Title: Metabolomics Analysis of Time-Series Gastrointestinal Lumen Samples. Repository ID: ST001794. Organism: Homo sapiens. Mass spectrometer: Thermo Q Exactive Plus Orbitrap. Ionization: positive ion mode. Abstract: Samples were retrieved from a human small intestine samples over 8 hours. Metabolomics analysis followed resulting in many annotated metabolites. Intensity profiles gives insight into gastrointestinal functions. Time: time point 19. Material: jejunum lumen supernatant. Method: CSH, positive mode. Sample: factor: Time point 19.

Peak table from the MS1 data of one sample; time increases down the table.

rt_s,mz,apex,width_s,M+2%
722,274.882,9.6e4,7,-
722,336.252,4.1e5,29,-
722,214.113,2.6e5,3,-
722,757.686,2.3e5,3,-
722,366.375,2.0e5,16,-
722,752.731,1.8e5,2,-
722,515.427,1.5e5,2,-
722,321.261,1.3e5,10,-
722,381.300,1.3e5,2,-
722,478.431,1.3e5,8,-
722,624.850,1.2e5,4,-
722,520.438,1.1e5,10,-
723,214.071,4.2e5,11,-
723,590.819,1.2e5,6,-
723,258.128,1.2e5,10,-
723,130.165,1.3e5,4,-
723,199.182,9.4e4,6,-
724,210.059,1.9e5,15,-
724,183.195,1.2e5,14,-
725,760.828,1.8e5,3,-
725,228.197,1.2e5,6,-
725,196.162,1.1e5,4,-
725,159.027,2.0e5,8,-
725,588.822,1.6e5,3,-
726,252.233,1.4e5,6,-
726,196.220,1.2e5,6,-
726,170.028,1.0e5,3,-
726,208.892,1.2e5,3,-
726,391.256,1.9e5,10,-
726,353.268,1.3e5,4,-
726,354.313,1.1e5,4,-
727,237.077,2.2e5,19,-
727,284.995,1.3e5,4,-
727,178.135,1.6e5,5,-
727,352.248,1.5e5,7,-
727,532.441,1.1e5,7,-
728,343.333,2.4e5,17,-
729,198.197,1.4e5,8,-
729,449.156,1.4e5,7,-
729,197.168,1.2e5,8,-
730,192.139,1.8e5,5,-
730,386.384,1.4e5,6,-
730,478.431,1.4e5,5,-
730,215.106,1.3e5,3,-
730,549.472,1.2e5,3,-
730,437.876,1.1e5,6,-
730,372.048,1.5e5,8,-
730,166.160,1.1e5,2,-
730,218.092,8.3e4,5,-
731,278.249,1.5e5,5,-
731,138.092,1.2e5,4,-
731,206.895,1.7e5,3,-
731,180.160,1.4e5,4,-
731,201.059,1.2e5,9,-
732,291.244,2.9e5,18,-
732,401.375,2.6e5,40,-
732,214.065,2.2e5,4,-
732,122.097,1.5e5,2,-
733,238.069,1.5e5,3,-
733,391.316,1.9e5,14,-
733,394.295,1.5e5,6,-
734,515.426,1.8e5,3,-
734,151.097,1.5e5,4,-
734,158.020,1.3e5,4,-
734,385.381,5.1e5,41,-
734,294.244,3.4e5,50,-
734,422.884,2.8e5,4,-
734,415.391,2.1e5,9,-
734,391.256,1.9e5,6,-
734,123.099,1.8e5,34,-
734,481.400,1.7e5,7,-
734,399.360,1.7e5,5,-
734,170.118,1.5e5,3,-
734,257.169,1.5e5,3,-
734,356.329,1.2e5,11,-
734,123.102,1.1e5,46,-
734,1097.948,1.1e5,2,-
734,284.911,2.0e5,4,-
734,443.422,1.4e5,3,-
734,228.197,1.3e5,9,-
734,302.199,1.3e5,4,-
735,450.359,4.8e5,48,-
735,501.410,2.0e5,9,-
735,663.457,1.1e5,8,-
735,410.858,4.1e5,47,-
735,400.829,1.7e5,5,-
735,312.255,1.6e5,7,-
735,470.814,1.2e5,7,-
735,227.956,1.1e5,5,-
735,160.032,1.0e5,12,-
736,160.015,1.9e5,4,-
736,188.129,1.3e5,11,-
736,297.291,3.5e5,49,-
736,220.052,1.8e5,12,-
737,259.148,3.5e5,46,-
737,240.229,1.6e5,7,-
737,130.132,1.2e5,3,-
737,152.144,1.1e5,2,-
737,188.055,5.2e5,46,-
737,210.111,1.2e5,3,-
737,383.332,1.2e5,5,-
737,355.334,1.2e5,10,-
738,144.175,3.5e5,22,-
738,196.167,3.4e5,3,-
738,166.160,1.2e5,5,-
738,284.279,9.6e4,6,-
738,214.110,4.0e5,25,-
738,399.396,3.8e5,38,-
738,402.826,1.3e5,5,-
738,536.805,1.3e5,15,-
738,425.448,1.3e5,4,-
738,238.069,1.3e5,4,-
738,132.166,1.2e5,2,-
738,356.317,1.2e5,15,-
738,314.270,1.1e5,23,-
739,227.207,3.9e5,38,-
739,342.870,2.2e5,36,-
739,398.384,1.5e5,3,-
739,209.082,1.5e5,6,-
739,256.047,1.4e5,3,-
740,534.454,3.9e5,34,-
740,412.855,2.4e5,8,-
740,214.957,2.2e5,3,-
740,213.228,2.0e5,13,-
740,310.239,1.9e5,13,-
740,121.029,1.8e5,5,-
740,413.375,1.4e5,14,-
740,371.365,1.4e5,4,-
740,468.817,1.3e5,15,-
740,142.004,5.0e5,21,-
740,256.264,1.8e5,4,-
740,214.065,1.6e5,3,-
740,228.233,1.4e5,8,-
740,472.438,1.4e5,4,-
740,368.341,1.3e5,2,-
740,566.891,1.2e5,3,-
740,158.063,1.2e5,25,-
741,214.029,3.4e5,4,-
741,213.192,2.2e5,5,-
741,478.431,1.3e5,3,-
741,212.075,4.7e5,147,-
741,198.197,1.4e5,7,-
741,177.022,1.3e5,14,-
741,284.296,1.2e5,2,-
742,254.249,1.5e5,11,-
742,201.059,1.3e5,5,-
742,274.882,1.3e5,5,-
742,316.215,9.8e4,12,-
743,130.165,1.7e5,5,-
743,372.321,1.3e5,8,-
743,1101.074,5.0e5,2,-
743,506.423,2.2e5,10,-
743,172.134,2.1e5,3,-
743,400.400,1.5e5,8,-
743,1066.942,1.4e5,2,-
743,144.139,1.4e5,3,-
743,130.133,1.1e5,12,-
743,200.193,2.3e5,12,-
744,391.256,1.8e5,5,-
744,141.139,1.5e5,11,-
744,472.438,1.3e5,2,-
744,130.162,4.0e5,2,-
744,214.118,2.0e5,5,-
744,448.352,2.0e5,5,-
744,284.279,1.3e5,10,-
745,480.843,1.9e5,16,-
745,548.830,1.8e5,4,-
745,155.155,1.7e5,4,-
745,258.128,1.3e5,14,-
745,158.065,1.1e5,15,-
745,281.268,3.1e5,33,-
745,159.027,1.8e5,36,-
745,268.228,1.3e5,4,-
745,381.300,1.3e5,2,-
745,487.394,1.3e5,3,-
745,388.343,1.1e5,5,-
745,470.814,1.1e5,10,-
746,283.276,4.6e5,146,-
746,142.004,4.1e5,6,-
746,241.223,2.1e5,21,-
746,458.422,1.8e5,26,-
746,481.256,1.7e5,3,-
746,462.875,1.2e5,18,-
746,530.863,2.5e5,17,-
746,156.139,1.2e5,4,-
747,198.177,2.5e5,5,-
747,210.059,2.0e5,3,-
747,287.180,1.6e5,2,-
747,199.183,1.1e5,20,-
747,279.233,1.1e5,10,-
747,214.121,1.7e5,7,-
747,263.238,1.5e5,8,-
747,828.813,1.3e5,4,-
748,186.223,2.9e5,35,-
748,362.019,1.3e5,4,-
748,439.464,1.1e5,6,-
748,217.099,1.0e5,13,-
748,232.115,1.0e5,18,-
748,495.416,1.5e5,4,-
748,206.895,1.4e5,5,-
748,371.365,1.3e5,4,-
749,214.037,4.1e5,4,-
749,536.804,1.3e5,7,-
749,209.202,3.2e5,41,-
749,181.171,2.3e5,36,-
749,515.426,1.4e5,5,-
749,283.284,3.2e5,38,-
749,215.106,1.5e5,5,-
749,132.166,1.2e5,3,-
750,142.004,3.9e5,3,-
750,548.470,2.6e5,18,-
750,214.064,2.3e5,5,-
750,170.028,1.2e5,10,-
750,280.164,1.7e5,4,-
750,478.431,1.6e5,8,-
750,292.228,1.3e5,13,-
750,316.215,1.3e5,9,-
751,218.921,4.1e5,48,-
751,478.846,3.3e5,19,-
751,229.110,2.1e5,11,-
751,161.007,1.8e5,2,-
751,419.317,1.4e5,4,-
751,666.838,1.3e5,15,-
751,340.297,1.3e5,5,-
751,431.919,1.2e5,6,-
751,197.168,9.8e4,12,-
751,225.197,2.7e5,42,-
751,243.943,1.8e5,4,-
751,140.998,1.0e5,3,-
752,213.233,1.7e5,4,-
752,238.069,1.3e5,9,-
752,449.156,1.2e5,4,-
753,144.175,3.5e5,14,-
753,548.830,1.7e5,9,-
753,158.020,1.4e5,5,-
754,535.457,1.4e5,9,-
754,160.032,1.2e5,11,-
754,232.115,1.0e5,15,-
754,172.207,4.1e5,45,-
754,252.233,1.3e5,12,-
754,217.099,1.1e5,6,-
755,237.077,2.4e5,20,-
755,214.071,4.6e5,14,-
755,214.113,2.3e5,11,-
755,682.809,1.8e5,6,-
755,391.256,1.6e5,11,-
755,400.829,1.4e5,4,-
756,422.884,3.0e5,16,-
756,546.833,3.0e5,24,-
756,457.439,1.3e5,8,-
756,802.814,1.3e5,6,-
756,472.438,1.2e5,6,-
756,195.187,3.5e5,10,-
756,369.351,2.7e5,3,-
756,213.192,2.2e5,17,-
756,344.867,1.6e5,7,-
756,379.918,1.3e5,4,-
756,140.998,1.1e5,10,-
757,158.191,2.7e5,46,-
757,354.896,2.2e5,9,-
757,304.262,2.0e5,10,-
757,142.123,1.3e5,2,-
757,304.060,1.3e5,4,-
757,142.004,4.2e5,28,-
757,490.871,2.0e5,5,-
757,214.068,2.0e5,3,-
757,818.785,1.2e5,9,-
757,214.126,9.6e4,3,-
758,318.242,2.7e5,15,-
758,466.382,1.5e5,5,-
758,684.805,1.5e5,2,-
758,451.363,1.4e5,5,-
758,549.473,1.1e5,5,-
758,598.851,3.6e5,24,-
758,336.252,3.6e5,18,-
758,415.274,3.1e5,17,-
758,218.085,2.4e5,11,-
758,334.237,2.2e5,5,-
758,614.822,1.8e5,11,-
758,342.193,1.7e5,5,-
758,694.834,1.5e5,5,-
758,469.331,1.3e5,4,-
758,355.334,1.0e5,6,-
759,600.848,1.3e5,4,-
759,230.102,1.2e5,10,-
759,329.106,9.3e4,15,-
759,240.229,1.2e5,12,-
759,734.826,1.3e5,7,-
759,616.819,1.1e5,5,-
760,750.797,1.9e5,2,-
760,447.906,1.8e5,4,-
760,558.860,1.5e5,5,-
760,870.802,1.3e5,2,-
760,752.794,1.1e5,10,-
760,489.895,9.9e4,3,-
760,153.139,5.1e5,49,-
760,556.862,4.8e5,14,-
760,760.826,4.6e5,3,-
760,167.155,2.7e5,24,-
760,132.139,1.7e5,2,-
760,762.824,1.4e5,5,-
760,938.788,1.2e5,2,-
760,223.218,1.2e5,5,-
761,692.838,5.0e5,5,-
761,676.867,4.8e5,3,-
761,217.106,4.7e5,4,-
761,624.850,4.1e5,5,-
761,828.814,3.1e5,3,-
761,964.790,2.3e5,2,-
761,214.063,2.3e5,4,-
761,803.547,1.9e5,1,-
761,896.803,1.7e5,3,-
761,854.825,1.6e5,2,-
761,626.847,1.5e5,4,-
761,183.195,1.1e5,10,-
761,757.854,3.5e5,2,-
761,880.830,2.8e5,3,-
761,194.130,2.5e5,2,-
761,893.831,2.5e5,1,-
761,948.817,2.3e5,3,-
761,731.848,2.0e5,2,-
761,655.873,1.7e5,2,-
761,812.840,1.6e5,3,-
761,238.069,1.2e5,10,-
761,621.879,1.2e5,2,-
761,247.167,1.1e5,2,-
762,429.242,5.1e5,10,-
762,200.075,4.4e5,58,-
762,600.885,3.6e5,2,-
762,1016.807,1.9e5,2,-
762,178.123,1.8e5,3,-
762,242.927,1.6e5,4,-
762,723.860,1.6e5,2,-
762,378.902,1.1e5,1,-
762,173.079,4.5e5,7,-
762,187.058,4.3e5,3,-
762,692.920,3.3e5,2,-
762,828.896,2.6e5,2,-
762,218.152,2.0e5,5,-
762,220.168,1.6e5,5,-
762,214.119,1.4e5,5,-
762,214.123,1.2e5,2,-
762,944.805,9.9e4,3,-
763,258.099,4.7e5,3,-
763,624.933,4.2e5,2,-
763,672.856,2.8e5,3,-
763,896.884,2.8e5,1,-
763,760.908,2.7e5,2,-
763,140.069,2.7e5,11,-
763,604.868,2.4e5,3,-
763,138.128,2.2e5,7,-
763,808.831,2.0e5,3,-
763,352.982,1.7e5,2,-
763,160.182,1.5e5,3,-
763,264.930,4.3e5,2,-
763,468.893,3.8e5,3,-
763,400.905,3.4e5,3,-
763,536.880,3.3e5,3,-
763,332.917,2.5e5,2,-
763,196.181,1.8e5,15,-
764,172.207,4.7e5,2,-
764,876.819,1.9e5,3,-
764,258.151,2.1e5,10,-
764,198.197,1.6e5,15,-
764,922.817,1.6e5,3,-
764,197.168,1.1e5,8,-
764,676.867,5.0e5,4,-
764,488.875,2.5e5,8,-
764,786.843,2.3e5,3,-
764,854.831,2.1e5,3,-
764,880.832,1.7e5,4,-
764,896.816,1.5e5,2,-
764,718.853,1.3e5,4,-
764,666.839,1.1e5,3,-
764,697.859,1.0e5,2,-
764,650.865,9.9e4,3,-
764,642.873,9.6e4,2,-
764,684.859,9.3e4,1,-
764,196.222,9.3e4,6,-
764,628.862,8.9e4,3,-
764,802.816,8.5e4,3,-
765,252.047,3.7e5,12,-
765,214.958,1.9e5,10,-
765,692.839,1.6e5,4,-
765,734.827,1.0e5,2,-
765,912.789,9.5e4,3,-
765,186.223,2.4e5,3,-
765,214.068,2.1e5,12,-
765,352.899,1.9e5,9,-
765,738.838,1.1e5,5,-
765,160.032,9.1e4,5,-
765,490.872,8.1e4,4,-
766,598.851,1.9e5,4,-
767,420.887,2.5e5,8,-
767,196.162,1.5e5,3,-
767,644.851,1.2e5,2,-
767,708.825,9.5e4,3,-
767,422.884,8.5e4,5,-
767,822.810,8.2e4,6,-
767,776.813,9.5e4,4,-
